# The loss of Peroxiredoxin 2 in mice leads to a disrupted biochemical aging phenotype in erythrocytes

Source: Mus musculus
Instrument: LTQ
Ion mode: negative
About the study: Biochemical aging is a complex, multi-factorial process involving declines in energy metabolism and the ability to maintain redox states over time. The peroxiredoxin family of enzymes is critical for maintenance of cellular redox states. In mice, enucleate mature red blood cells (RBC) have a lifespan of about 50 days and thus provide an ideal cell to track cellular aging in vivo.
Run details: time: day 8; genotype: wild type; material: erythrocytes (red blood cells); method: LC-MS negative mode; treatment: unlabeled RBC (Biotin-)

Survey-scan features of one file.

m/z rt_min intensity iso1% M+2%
636.3 5.72 7.5e3 - -
556.5 5.72 7.2e3 - -
361.3 5.72 5.2e3 - -
120.2 5.72 5.1e3 - -
587.5 5.72 4.7e3 - -
637.3 5.72 1.1e4 - -
619.5 5.72 5.9e3 - -
632.8 5.72 5.4e3 - -
401.2 5.72 5.1e3 - -
203.1 5.72 4.9e3 - -
160.1 5.72 4.5e3 - -
387.0 5.72 4.4e3 - -
324.5 5.72 3.8e3 - -
824.3 5.72 2.6e3 - -
659.6 5.73 1.4e4 - -
646.7 5.73 1.3e4 - -
413.0 5.73 6.0e3 - -
223.2 5.73 5.8e3 - -
378.2 5.73 5.7e3 - -
721.4 5.73 5.5e3 - -
709.5 5.73 5.3e3 - -
848.3 5.73 4.6e3 - -
234.3 5.73 4.3e3 - -
577.6 5.73 3.3e3 - -
586.5 5.73 3.1e3 - -
252.5 5.74 1.4e4 - -
276.2 5.74 6.0e3 - -
200.2 5.74 5.7e3 - -
589.3 5.74 4.1e3 - -
451.2 5.74 3.9e3 - -
376.6 5.74 3.5e3 - -
854.5 5.74 2.9e3 - -
272.2 5.74 2.8e3 - -
596.3 5.74 8.8e3 - -
144.3 5.74 7.5e3 - -
174.1 5.74 7.4e3 - -
382.6 5.74 6.6e3 - -
239.2 5.74 5.7e3 - -
693.6 5.74 5.5e3 - -
275.2 5.74 5.3e3 - -
901.3 5.74 5.2e3 - -
688.5 5.74 5.1e3 - -
673.2 5.74 4.8e3 - -
862.1 5.75 1.1e4 - -
568.0 5.75 9.4e3 - -
846.8 5.75 6.4e3 - -
508.3 5.75 5.8e3 - -
830.2 5.75 4.9e3 - -
745.2 5.75 4.8e3 - -
588.4 5.75 4.5e3 - -
903.7 5.75 4.4e3 - -
780.5 5.75 4.1e3 - -
837.1 5.75 3.7e3 - -
829.3 5.75 3.7e3 - -
527.6 5.76 1.0e4 - -
391.5 5.76 9.7e3 - -
511.5 5.76 9.4e3 - -
660.7 5.76 9.1e3 - -
436.5 5.76 8.6e3 - -
610.3 5.76 8.3e3 - -
653.4 5.76 7.3e3 - -
537.5 5.76 6.6e3 - -
237.2 5.76 6.2e3 - -
886.7 5.76 5.7e3 - -
612.5 5.76 3.6e3 - -
435.3 5.76 3.5e3 - -
452.4 5.76 1.5e4 - -
419.6 5.76 1.0e4 - -
463.4 5.76 9.3e3 - -
178.4 5.76 8.0e3 - -
301.3 5.76 7.7e3 - -
563.9 5.76 6.7e3 - -
225.1 5.76 5.8e3 - -
888.7 5.76 4.0e3 - -
810.3 5.76 3.3e3 - -
628.3 5.77 1.3e4 29 -
872.3 5.77 1.0e4 - -
636.7 5.77 8.8e3 - -
152.2 5.77 8.8e3 - -
858.9 5.77 8.3e3 - -
358.4 5.77 8.3e3 - -
523.0 5.77 7.6e3 - -
338.7 5.77 4.9e3 - -
676.3 5.77 3.7e3 - -
292.3 5.77 3.3e3 - -
871.0 5.78 9.4e3 - -
483.9 5.78 9.0e3 - -
422.3 5.78 7.0e3 - -
381.4 5.78 6.3e3 - -
817.4 5.78 4.8e3 - -
289.2 5.78 4.6e3 - -
385.4 5.78 4.5e3 - -
558.3 5.78 3.8e3 - -
390.7 5.78 3.1e3 - -
498.0 5.78 1.3e4 - -
855.7 5.78 8.3e3 - -
261.3 5.78 7.5e3 - -
805.9 5.78 6.0e3 - -
492.6 5.78 4.2e3 - -
204.2 5.78 3.3e3 - -
